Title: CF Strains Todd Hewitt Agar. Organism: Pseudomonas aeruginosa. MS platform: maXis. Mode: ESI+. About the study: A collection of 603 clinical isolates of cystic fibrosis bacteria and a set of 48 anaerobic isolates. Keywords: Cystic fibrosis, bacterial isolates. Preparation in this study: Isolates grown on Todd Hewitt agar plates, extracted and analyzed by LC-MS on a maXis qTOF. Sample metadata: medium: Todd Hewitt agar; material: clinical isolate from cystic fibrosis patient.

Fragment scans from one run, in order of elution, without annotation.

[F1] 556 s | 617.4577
main peaks at m/z 617.459.
other peaks at m/z 133.102 144.924 155.067 188.067 208.078 223.150 226.898 233.175 237.071 247.004 269.156 270.086 284.917 285.011 290.149 334.150 337.104 342.767 347.297 354.945 381.288 389.178 423.287 451.239 453.200 480.371 531.398 551.361 559.438 581.654 613.137 614.102 615.391 615.512 615.578.

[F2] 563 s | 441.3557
main peaks at m/z 441.354.
other peaks at m/z 58.905 107.965 145.084 152.106 158.958 165.125 184.882 205.115 208.098 225.156 239.963 276.161 279.135 281.242 290.254 295.302 306.898 326.143 330.205 331.112 345.658 352.668 353.232 353.684 354.267 385.293 394.462 423.381 437.062 438.499 439.284 439.317.

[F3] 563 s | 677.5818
main peaks at m/z 377.314 495.263 551.331 552.327 607.389 663.453.
other peaks at m/z 84.086 85.099 97.072 109.104 115.085 165.127 198.160 218.133 243.164 247.201 251.782 265.249 301.800 351.225 379.311 392.125 395.326 423.320 439.205 449.297 496.274 537.491 564.294 577.517 601.380 608.396 617.402 648.508 674.470 677.587.

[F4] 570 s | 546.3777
main peaks at m/z 183.066 434.250 546.378.
other peaks at m/z 93.070 111.080 135.081 138.067 139.075 162.063 167.069 189.049 191.108 205.090 220.090 224.205 226.946 227.078 241.107 243.093 255.235 265.072 298.089 298.350 308.157 376.173 377.180 381.300 408.346 432.232 433.241 436.264 488.296 508.975 543.433 544.359 544.429.

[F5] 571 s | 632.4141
main peaks at m/z 293.177 572.397 632.413.
other peaks at m/z 89.060 137.064 151.071 162.999 165.086 180.092 183.084 185.083 194.980 209.086 247.154 262.141 266.141 271.149 294.186 295.955 296.132 303.152 305.175 307.156 357.034 357.073 362.206 390.139 400.240 408.193 433.251 460.270 520.289 573.385 576.488 587.519 630.408.

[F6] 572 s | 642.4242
main peaks at m/z 177.109 640.406 640.906 642.423.
other peaks at m/z 89.060 125.102 133.090 135.086 144.076 161.116 169.038 176.131 188.100 199.138 210.108 211.100 247.054 265.101 266.170 267.086 349.227 358.269 391.318 435.173 492.883 499.356 505.376 505.782 573.304 582.441 610.885 613.324 631.936 639.390 639.461 640.700.

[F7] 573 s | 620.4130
main peaks at m/z 620.411.
other peaks at m/z 91.063 133.084 134.110 144.076 147.100 153.143 155.097 166.087 175.093 188.103 189.055 199.101 232.132 253.286 260.836 284.827 337.327 342.771 346.783 358.264 369.056 380.276 385.360 427.219 439.905 448.237 499.352 524.465 565.392 569.310 577.381 617.595 618.507.

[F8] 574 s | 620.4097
main peaks at m/z 144.077 620.409.
other peaks at m/z 113.132 141.162 145.086 166.089 177.110 188.099 200.118 210.113 215.151 221.135 225.117 231.959 247.823 254.141 289.157 319.190 336.177 342.351 360.777 363.194 371.167 383.738 385.355 467.234 485.921 603.292 609.426 614.309 617.418 617.494 618.472 618.504 618.598.

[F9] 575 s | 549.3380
main peaks at m/z 137.056 165.053 166.058 183.065 247.210 489.317 546.374 549.339.
other peaks at m/z 88.046 109.106 119.084 132.101 147.038 157.086 185.082 200.095 218.976 222.120 233.108 244.132 257.077 263.066 264.060 265.156 286.816 294.165 317.168 376.182 377.189 423.876 437.169 438.224 446.198 476.987 497.828 546.460.

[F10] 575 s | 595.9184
main peaks at m/z 89.059 93.110 118.060 133.083 144.075 145.080 157.119 166.088 169.030 177.111 178.114 188.100 210.119 211.114 221.130 268.256 308.175 310.310 327.333 368.239 380.794 383.987 387.751 411.118 421.233 436.226 479.413 555.092 579.479 584.918 587.901 592.346 592.388 592.662 593.545 593.604.

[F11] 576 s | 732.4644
main peaks at m/z 306.169 732.466.
other peaks at m/z 130.051 133.085 149.954 179.135 207.130 212.158 233.148 237.061 260.160 288.163 307.166 311.147 316.185 340.301 346.151 378.189 381.288 413.204 448.270 449.930 557.765 591.325 621.346 629.408 649.363 672.461 673.446 687.437 687.521 688.436 728.505 728.999 730.443 730.481.

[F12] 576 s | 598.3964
main peaks at m/z 598.394.
other peaks at m/z 85.103 90.068 133.087 144.077 158.094 159.121 166.089 167.113 199.098 210.120 232.123 236.153 237.132 243.945 254.144 297.310 297.917 333.198 349.226 359.275 371.237 377.216 385.252 398.301 399.174 415.171 415.256 456.346 462.960 509.306 517.351 595.375 596.377 596.879.

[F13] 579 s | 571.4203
main peaks at m/z 85.101 87.045 89.059 99.048 133.083 134.110 160.123 165.091 166.089 169.046 175.095 188.103 199.122 221.042 228.127 242.290 243.151 245.139 271.119 295.243 313.322 333.187 347.142 377.215 410.328 421.240 427.267 463.242 503.317 513.384 515.367 523.277 553.038 569.272 569.306 569.559.

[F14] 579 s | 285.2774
main peaks at m/z 136.058 146.061 147.067 175.063 186.052 187.057 188.067.
other peaks at m/z 92.054 106.065 115.060 130.064 131.071 155.067 168.081 170.094 173.055 174.055 176.065 189.071 189.089 198.810 200.067 201.079 202.085 242.247 266.115.

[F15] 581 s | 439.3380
main peaks at m/z 437.248 439.344.
other peaks at m/z 44.969 83.047 123.118 148.076 158.060 173.073 181.077 181.951 187.108 188.872 206.201 207.093 227.204 270.305 278.130 311.235 319.308 323.127 334.202 335.293 364.412 399.199 399.298 400.320 402.319 405.371 418.284 421.204 437.207 437.295.

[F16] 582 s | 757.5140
main peaks at m/z 117.092 244.165 757.519.
other peaks at m/z 97.062 97.080 117.064 119.091 132.106 175.135 186.126 192.153 206.130 212.877 215.145 233.172 235.162 280.151 291.216 291.882 301.224 302.692 310.219 339.159 340.167 371.244 380.173 392.192 399.147 406.184 429.287 492.314 505.336 594.851 663.454 716.064 755.519.

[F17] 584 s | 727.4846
main peaks at m/z 685.433 686.437.
other peaks at m/z 195.007 233.154 269.254 277.149 288.191 293.174 301.168 304.156 306.161 315.207 324.180 346.098 359.148 361.210 364.191 371.259 375.226 388.242 429.160 505.818 547.633 555.334 560.395 612.989 626.812 672.441 678.145 685.552 686.091 687.447 688.440 691.248 703.450 727.478.

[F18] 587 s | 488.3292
main peaks at m/z 488.332.
other peaks at m/z 144.075 151.071 177.105 183.057 188.102 190.912 227.962 310.842 311.196 331.177 335.263 336.101 343.164 347.716 349.750 351.254 362.221 371.220 373.314 391.188 420.237 441.089 481.257 485.320 485.429 486.284 486.361.

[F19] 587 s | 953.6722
main peaks at m/z 953.675.
other peaks at m/z 87.043 131.029 133.087 135.058 136.176 141.167 169.190 177.109 184.080 198.992 203.110 221.140 242.847 254.280 259.161 260.168 287.308 288.197 289.198 315.673 413.354 433.247 446.832 474.377 515.051 527.295 558.412 560.393 689.550 727.481 773.051 949.711 950.544 950.738 951.672.

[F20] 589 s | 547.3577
main peaks at m/z 157.083 158.085 413.262.
other peaks at m/z 89.061 143.079 149.023 167.046 211.079 213.109 220.136 227.119 259.163 291.172 291.226 301.139 302.138 330.082 341.193 363.266 385.300 400.164 414.253 415.268 417.223 445.215 460.270 475.291 485.438 499.417 501.263 502.051 515.584 528.469 545.304 545.400 545.441.

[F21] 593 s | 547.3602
main peaks at m/z 157.084 413.267.
other peaks at m/z 135.047 156.077 158.091 159.089 181.083 183.165 189.011 195.055 204.174 215.067 223.135 224.122 231.116 282.156 285.119 288.901 291.078 298.345 301.136 302.146 365.102 371.160 373.430 393.295 401.279 414.276 487.360 487.390 490.230 491.335 507.277 532.472 545.417 545.462.

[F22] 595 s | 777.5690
main peaks at m/z 777.567.
other peaks at m/z 111.113 117.090 131.029 131.057 133.087 172.133 175.093 175.131 178.117 184.069 186.124 215.142 224.184 233.176 234.178 260.990 289.164 309.187 331.202 363.281 386.937 389.228 389.341 434.227 441.170 505.312 525.498 608.392 610.294 619.433 664.463 710.689 771.957 773.619 775.463.

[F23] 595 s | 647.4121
main peaks at m/z 263.125 281.136 647.411.
other peaks at m/z 115.094 117.094 124.010 175.137 179.106 205.120 207.133 245.123 251.095 253.156 270.109 283.135 299.151 322.173 359.246 367.933 377.377 395.319 396.300 409.282 424.236 445.392 475.254 478.338 495.343 538.326 582.498 585.154 587.389 588.395 611.414 645.424 645.491.

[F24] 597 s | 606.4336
main peaks at m/z 217.123 235.134 276.158 277.161 322.163 434.290.
other peaks at m/z 121.101 149.098 172.113 173.136 185.117 191.135 217.179 218.137 236.132 237.141 258.149 259.154 263.130 293.165 304.146 316.189 329.230 336.178 340.178 364.171 383.186 435.295 448.297 452.301 468.795 494.303 496.375 603.397 604.419 606.433.

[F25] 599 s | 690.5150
main peaks at m/z 690.522.
other peaks at m/z 86.107 97.103 99.080 117.088 118.095 145.101 172.984 184.980 186.117 190.122 211.074 251.161 268.999 276.088 284.173 309.190 316.164 371.243 373.384 380.206 446.085 491.326 520.322 549.492 551.497 552.508 568.526 589.244 632.443 633.455 686.418 686.943 687.437 687.813 688.449.

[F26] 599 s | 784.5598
main peaks at m/z 117.092 175.134 176.149 186.122 203.127 215.144 233.175 234.181 240.157 244.170 261.164 276.938 283.152 302.209 303.214 476.315 544.367 545.367 573.423 617.532 664.460 782.549.
other peaks at m/z 118.088 157.116 186.201 235.183 273.184 309.199 324.912 389.315 391.243 418.792 472.375 492.349 561.358 583.093.

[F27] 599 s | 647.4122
main peaks at m/z 645.489 647.412.
other peaks at m/z 91.099 97.060 111.117 123.111 135.114 176.065 181.950 213.124 219.138 235.133 236.135 254.144 280.865 281.136 282.142 299.152 299.174 362.880 366.372 371.240 378.301 381.160 390.202 418.035 419.333 420.294 475.256 486.355 535.287 586.414 587.393 588.401 645.373 645.651.

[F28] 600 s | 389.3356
main peaks at m/z 149.023 341.190.
other peaks at m/z 98.012 109.077 121.027 121.051 134.018 135.114 150.032 156.882 184.893 207.013 221.120 225.126 249.230 276.103 282.059 283.152 290.813 296.327 334.219 342.194 345.218 346.353 360.204 370.355 373.856 387.192 387.268 387.301.

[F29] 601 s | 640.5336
main peaks at m/z 85.106 89.059 97.102 98.918 117.090 133.086 145.050 159.967 168.091 170.193 177.115 183.084 195.131 221.134 224.147 233.175 265.175 269.143 281.139 283.162 307.199 318.176 353.201 371.224 372.251 381.195 381.275 408.325 423.283 439.021 465.319 471.343 477.317 523.468 579.484 623.514.

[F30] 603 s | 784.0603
main peaks at m/z 117.092 175.132 186.123 189.109 215.140 267.177 287.178 301.193 325.888 331.199 349.261 354.245 593.545 617.509 664.429.
other peaks at m/z 117.110 148.935 195.146 203.133 213.170 233.177 258.159 262.173 273.189 291.222 295.185 302.207 314.195 318.239 345.230 398.301 443.000 445.321 567.379 586.598 781.550.
